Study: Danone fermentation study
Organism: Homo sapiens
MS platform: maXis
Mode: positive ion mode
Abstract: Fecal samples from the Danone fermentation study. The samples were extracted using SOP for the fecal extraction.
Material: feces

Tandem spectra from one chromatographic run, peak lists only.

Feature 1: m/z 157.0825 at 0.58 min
major: 157.083
minor: 97.031, 97.065, 99.042, 106.989, 111.081, 111.116, 114.054, 121.094, 124.026, 129.041, 133.036, 134.044, 141.024, 152.035

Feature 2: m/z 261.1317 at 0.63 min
major: 243.134, 261.130
minor: 102.054, 105.035, 114.126, 118.089, 120.080, 135.043, 150.118, 169.049, 172.949, 189.168, 195.049, 202.085, 207.051, 219.053, 222.986, 225.119, 227.165, 233.064, 244.145, 250.109

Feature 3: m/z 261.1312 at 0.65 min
major: 261.130
minor: 87.098, 119.059, 137.974, 141.091, 142.906, 168.070, 171.009, 173.055, 179.065, 202.022, 209.073, 211.044, 215.061, 216.030, 217.046, 220.937, 224.175, 229.053, 237.027, 243.195, 251.049

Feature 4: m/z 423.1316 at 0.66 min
major: 123.043, 139.037, 291.086, 292.090
minor: 124.075, 134.853, 140.042, 161.057, 163.040, 176.988, 180.993, 237.073, 243.034, 251.060, 273.073, 291.028, 300.930, 316.111, 373.078, 375.157, 421.207, 423.130

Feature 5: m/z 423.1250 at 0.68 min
major: 139.039, 291.086
minor: 105.029, 105.071, 123.042, 165.053, 193.014, 198.112, 207.069, 219.052, 235.040, 237.058, 290.997, 292.050, 292.091, 307.003

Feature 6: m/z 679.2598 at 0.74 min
major: 337.105, 365.136, 366.138
minor: 338.108, 339.107, 367.141

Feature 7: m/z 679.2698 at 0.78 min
major: 337.106, 365.135, 366.141
minor: 338.109

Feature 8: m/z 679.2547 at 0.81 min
major: 337.106, 365.137, 366.141
minor: 338.111

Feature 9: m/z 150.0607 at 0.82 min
major: 105.031, 106.037, 150.063
minor: 89.058, 95.047, 122.060, 128.018, 128.986, 129.038, 141.977

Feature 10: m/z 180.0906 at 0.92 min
major: 158.822, 171.085, 180.091
minor: 93.065, 95.971, 96.030, 99.019, 100.085, 114.044, 123.046, 124.048, 125.094, 134.016, 135.054, 141.022, 152.053, 155.968, 157.971, 162.082, 164.073, 168.073, 174.071

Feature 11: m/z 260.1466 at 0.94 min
major: 93.032, 95.050, 125.098, 143.106, 144.111, 153.063, 162.000, 171.083, 178.953, 179.089, 180.093, 199.040, 207.070, 243.031
minor: 119.094, 155.079, 171.110, 184.103, 188.174, 220.005, 220.044, 224.174

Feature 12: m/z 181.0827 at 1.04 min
major: 181.081
minor: 83.083, 97.097, 97.996, 105.032, 105.049, 118.043, 123.082, 125.096, 131.967, 134.940, 134.996, 137.130, 141.959, 149.980, 157.972, 159.966, 162.082, 163.047, 165.087, 171.067, 171.087

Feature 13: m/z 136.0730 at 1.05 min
major: 136.073
minor: 107.050

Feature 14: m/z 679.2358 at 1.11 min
major: 337.103, 365.134
minor: 338.109, 366.145, 367.145

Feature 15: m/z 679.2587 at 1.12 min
major: 337.106, 365.136
minor: 337.015, 337.055, 338.109, 366.143

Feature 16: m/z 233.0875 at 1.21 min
major: 102.056, 105.033, 126.092, 143.054, 160.989, 167.063, 173.016, 174.038, 178.989, 179.058, 182.977, 184.994, 188.068, 201.038, 221.065

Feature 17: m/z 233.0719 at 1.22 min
major: 141.089, 154.078, 170.917, 186.062, 188.063, 197.011, 205.125, 209.065, 210.078, 215.020
minor: 105.031, 107.035, 133.060, 185.963, 186.977, 191.056, 199.015, 212.066, 225.070

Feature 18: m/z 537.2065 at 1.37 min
major: 337.105
minor: 223.094, 225.112, 338.108

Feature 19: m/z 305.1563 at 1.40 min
major: 305.158
minor: 149.060, 166.042, 171.959, 179.011, 183.028, 197.014, 205.091, 207.074, 217.081, 219.017, 226.960, 228.911, 277.039, 283.027, 289.182, 290.084, 296.039, 303.138

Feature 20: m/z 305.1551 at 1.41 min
major: 305.157
minor: 133.064, 145.076, 158.997, 171.085, 190.028, 209.997, 211.064, 219.021, 233.026, 241.100, 261.010, 265.063, 281.021, 281.932, 303.188

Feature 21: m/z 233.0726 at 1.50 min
major: 97.065, 105.030, 105.048, 106.034, 150.918, 171.009, 174.038, 197.013, 199.095, 201.968, 209.065, 215.000, 215.021, 227.025
minor: 116.998, 140.080, 154.983, 171.057

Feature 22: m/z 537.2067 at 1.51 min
major: 337.106, 338.109
minor: 225.110

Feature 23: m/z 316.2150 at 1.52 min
major: 105.032, 149.060
minor: 150.062, 316.213

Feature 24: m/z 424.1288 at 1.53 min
major: 123.042, 139.039, 165.054, 291.086
minor: 140.040, 147.042, 166.057, 207.067, 223.096, 225.110, 292.090

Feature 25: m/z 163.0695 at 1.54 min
major: 105.033, 136.953, 149.045
minor: 84.959, 99.042, 105.069, 123.080, 125.872, 140.058, 148.036

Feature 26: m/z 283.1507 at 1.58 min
major: 283.152
minor: 89.057, 97.100, 125.133, 129.087, 145.039, 147.985, 149.059, 165.070, 177.107, 201.985, 220.080, 223.091, 224.101, 224.972, 239.049, 248.953, 251.028, 257.075, 260.986, 261.063, 275.074

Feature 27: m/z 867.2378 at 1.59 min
major: 445.110
minor: 124.042, 139.034, 140.040, 217.072, 242.046, 259.058, 269.024, 271.076, 293.091, 365.040, 391.096, 423.136, 446.118, 447.111, 461.073, 486.819, 572.386, 607.145, 630.986, 646.726, 858.051

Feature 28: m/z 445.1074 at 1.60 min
major: 445.111
minor: 84.078, 115.031, 148.047, 207.053, 229.072, 233.078, 240.047, 241.103, 243.018, 248.132, 251.025, 263.063, 265.148, 266.143, 292.091, 331.900, 348.110, 350.098, 381.146, 443.074, 443.245

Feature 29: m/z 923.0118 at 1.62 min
major: 565.961, 677.973, 789.986, 923.015
minor: 229.920, 245.938, 247.932, 248.917, 256.964, 266.931, 317.936, 321.933, 348.978, 431.943, 433.942, 450.942, 453.947, 543.953, 657.951, 675.980, 790.996, 791.985

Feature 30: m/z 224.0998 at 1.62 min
major: 105.037, 149.024, 159.016, 163.023, 167.064, 175.003, 177.053, 192.087, 205.082, 207.132, 224.096
minor: 93.035, 121.099, 165.021, 166.050, 172.143, 178.064

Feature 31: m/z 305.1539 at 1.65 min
major: 137.057, 305.155
minor: 99.118, 105.036, 107.079, 113.054, 122.030, 137.033, 145.102, 164.963, 183.138, 197.016, 199.088, 205.091, 213.089, 240.996, 241.104, 246.892, 276.087, 281.036, 303.140, 303.165

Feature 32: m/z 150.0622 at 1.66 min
major: 95.051, 105.033, 150.061
minor: 77.037, 78.037, 97.988, 99.071, 104.039, 106.032, 108.014, 123.079, 137.050, 138.047, 144.147, 146.021

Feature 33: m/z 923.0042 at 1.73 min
major: 247.933, 321.929, 431.950, 565.961, 677.977, 789.978
minor: 175.988, 221.950, 299.925, 317.937, 339.941, 341.932, 342.921, 411.938, 433.946, 453.949, 454.963, 495.985, 543.960, 545.947, 563.959, 566.959

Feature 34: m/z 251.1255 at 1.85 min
major: 251.125
minor: 99.037, 118.072, 120.079, 125.006, 161.072, 183.026, 189.042, 199.093, 203.064, 204.052, 209.114, 211.073, 220.100, 221.057, 224.131, 226.988, 235.049, 235.977, 247.011, 249.029

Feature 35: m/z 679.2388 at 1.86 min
major: 337.105, 365.135
minor: 338.106, 366.140

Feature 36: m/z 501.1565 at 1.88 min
major: 137.060, 501.154
minor: 149.058, 181.047, 185.075, 187.087, 215.023, 221.068, 237.060, 247.082, 280.158, 293.146, 307.091, 322.083, 331.119, 339.052, 349.987, 350.095, 362.966, 420.864, 421.399, 499.161

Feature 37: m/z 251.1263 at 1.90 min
major: 251.126
minor: 103.040, 105.033, 120.081, 123.048, 132.026, 132.079, 133.964, 155.068, 160.987, 163.017, 178.998, 185.059, 193.051, 197.015, 197.062, 199.046, 204.041, 205.096, 217.107, 232.132, 245.119

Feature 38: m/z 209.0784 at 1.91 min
major: 105.033, 149.060, 209.076
minor: 134.096, 135.005, 136.003, 144.042, 151.033, 152.079, 164.062, 181.129, 184.062, 190.093, 191.072, 193.133, 194.990, 205.055

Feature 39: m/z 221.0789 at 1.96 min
major: 221.076
minor: 123.041, 133.067, 135.042, 136.112, 141.054, 148.933, 149.064, 150.041, 152.120, 159.030, 161.103, 163.023, 167.087, 169.018, 172.097, 179.108, 187.042, 194.061, 196.922, 197.020, 198.059

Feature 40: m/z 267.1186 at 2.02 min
major: 267.120
minor: 97.030, 125.094, 159.085, 165.100, 169.024, 177.068, 180.977, 185.077, 193.053, 207.047, 209.078, 217.039, 225.983, 229.027, 231.142, 235.151, 240.014, 243.048, 247.062, 249.063, 256.068

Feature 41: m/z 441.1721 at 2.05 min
major: 441.173
minor: 115.037, 153.045, 154.984, 212.984, 216.071, 233.085, 239.114, 249.140, 251.125, 273.094, 285.059, 306.120, 326.085, 333.146, 375.160, 396.108, 396.138, 404.788, 421.107, 436.953, 437.154

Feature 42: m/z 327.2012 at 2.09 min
major: 89.057, 133.084, 325.167, 327.198
minor: 98.982, 126.042, 152.069, 164.057, 170.112, 177.112, 178.106, 197.076, 213.082, 237.101, 266.006, 268.022, 268.053, 274.992, 283.172, 301.095, 309.101, 325.109

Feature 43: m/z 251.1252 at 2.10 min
major: 251.126
minor: 93.086, 98.973, 109.067, 125.863, 127.055, 129.073, 148.118, 150.046, 159.073, 177.008, 186.058, 198.053, 198.247, 204.116, 209.024, 211.072, 224.072, 226.984, 229.073, 237.080, 238.079

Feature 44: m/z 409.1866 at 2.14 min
major: 409.186
minor: 113.994, 182.056, 187.010, 187.075, 198.023, 221.083, 233.089, 241.134, 255.119, 277.103, 304.090, 317.115, 321.077, 334.164, 349.061, 356.102, 359.143, 361.063, 365.157, 391.197, 407.188

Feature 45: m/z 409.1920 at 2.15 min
major: 391.185, 409.193
minor: 101.058, 120.075, 146.965, 164.107, 209.128, 213.045, 233.075, 238.174, 246.087, 265.155, 290.261, 305.116, 322.081, 339.210, 347.144, 370.346, 382.741, 392.212, 407.108, 407.172

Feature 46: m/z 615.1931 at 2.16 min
major: 337.105, 338.108
minor: 163.076, 189.124, 225.100, 227.013, 227.049, 237.045, 245.066, 283.024, 289.069, 301.075, 335.846, 356.143, 386.035, 407.060, 463.148, 511.652, 547.115, 570.518, 578.190, 612.169

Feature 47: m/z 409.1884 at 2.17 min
major: 267.117, 353.171, 391.193, 407.174
minor: 95.086, 163.074, 200.101, 243.046, 277.122, 284.998, 286.111, 288.164, 292.117, 310.019, 320.974, 324.106, 331.116, 358.827, 369.742, 370.830, 372.127, 407.126

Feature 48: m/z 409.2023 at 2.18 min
major: 391.193, 409.200
minor: 84.082, 148.062, 166.064, 183.064, 190.089, 209.079, 214.026, 221.985, 225.107, 239.128, 261.066, 290.057, 318.099, 320.137, 324.080, 386.077, 391.002, 392.194, 407.145, 407.175

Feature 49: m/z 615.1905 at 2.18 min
major: 337.106, 338.107
minor: 172.021, 268.130, 291.075, 298.136, 300.146, 301.068, 302.078, 303.068, 326.144, 336.934, 339.137, 359.106, 361.154, 371.083, 378.099, 470.118, 516.616, 520.174, 552.878, 572.239

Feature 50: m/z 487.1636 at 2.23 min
major: 209.078, 301.075
minor: 217.080, 225.116, 226.039, 261.058, 299.123, 300.905, 302.080, 303.071, 307.151, 389.069, 485.164, 485.199, 485.304

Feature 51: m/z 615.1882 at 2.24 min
major: 301.074, 337.104, 338.107
minor: 183.033, 230.954, 246.082, 276.716, 283.103, 339.099

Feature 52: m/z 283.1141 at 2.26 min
major: 265.144, 283.116
minor: 116.103, 119.086, 125.062, 125.086, 126.089, 128.059, 141.080, 171.173, 184.109, 199.125, 201.071, 203.055, 207.100, 222.074, 230.088, 237.133, 243.151, 266.142, 267.158, 281.141

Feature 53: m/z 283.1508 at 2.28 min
major: 283.151
minor: 121.063, 125.061, 129.095, 143.093, 145.067, 158.046, 172.060, 177.060, 177.099, 183.100, 200.872, 204.050, 207.099, 211.099, 215.027, 242.075, 247.138, 251.147, 265.145, 266.151, 281.132

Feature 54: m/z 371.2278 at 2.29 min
major: 89.059, 133.087, 177.111, 221.133, 369.187, 369.222, 371.231
minor: 117.037, 135.091, 177.140, 197.123, 206.088, 237.130, 240.066, 245.066, 249.090, 256.135, 261.060, 276.043, 284.176, 289.035, 369.150

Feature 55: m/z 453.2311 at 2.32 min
major: 435.220, 453.231
minor: 163.028, 164.079, 173.017, 185.079, 189.037, 202.999, 211.144, 214.053, 235.065, 239.122, 251.091, 277.116, 279.132, 299.164, 325.364, 343.150, 409.173, 436.229, 451.170, 451.216

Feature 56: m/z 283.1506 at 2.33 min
major: 283.149
minor: 97.029, 97.100, 103.945, 106.035, 106.074, 125.091, 138.979, 173.051, 203.101, 209.079, 212.072, 231.148, 232.944, 258.897, 262.731, 263.060, 264.098, 265.140, 266.139, 267.118, 281.139

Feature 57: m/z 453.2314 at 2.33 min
major: 435.224, 453.235
minor: 137.059, 151.040, 165.070, 167.038, 200.082, 229.077, 255.098, 283.139, 333.018, 336.078, 347.139, 381.107, 385.127, 385.172, 407.108, 419.143, 423.151, 437.227, 451.151, 451.214

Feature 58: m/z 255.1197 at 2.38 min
major: 255.120
minor: 108.088, 122.062, 123.081, 144.972, 152.077, 153.062, 154.066, 163.082, 178.956, 179.092, 181.078, 187.024, 193.141, 200.035, 201.048, 212.057, 220.134, 222.084, 228.062, 237.072, 237.154

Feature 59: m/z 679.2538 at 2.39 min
major: 337.106, 365.137, 366.139
minor: 338.105

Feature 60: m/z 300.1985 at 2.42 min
major: 102.090, 123.117, 193.139, 300.201
minor: 105.033, 115.037, 141.027, 145.048, 149.087, 155.075, 159.065, 168.139, 176.093, 194.140, 202.107, 207.154, 216.118, 217.121, 219.024, 242.139, 244.067, 267.121

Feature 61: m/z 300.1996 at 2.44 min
major: 102.090, 123.117, 193.139, 202.108, 300.199
minor: 81.067, 103.096, 145.042, 149.098, 159.060, 165.086, 166.078, 187.111, 221.116, 248.135, 267.121, 269.074, 272.080, 273.076, 275.260, 281.101, 292.197

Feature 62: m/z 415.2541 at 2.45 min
major: 89.058, 133.085, 177.112, 415.256
minor: 90.065, 104.853, 131.071, 132.075, 134.092, 178.113, 202.111, 216.122, 221.111, 221.140, 239.148, 249.069, 284.090, 305.090, 313.104, 327.193, 352.142, 371.224

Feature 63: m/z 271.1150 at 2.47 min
major: 271.115
minor: 99.055, 105.032, 123.061, 175.096, 181.103, 193.122, 195.099, 203.102, 211.008, 211.097, 213.048, 222.180, 227.021, 229.020, 237.111, 247.026, 249.070, 253.143, 255.119, 265.037, 267.038
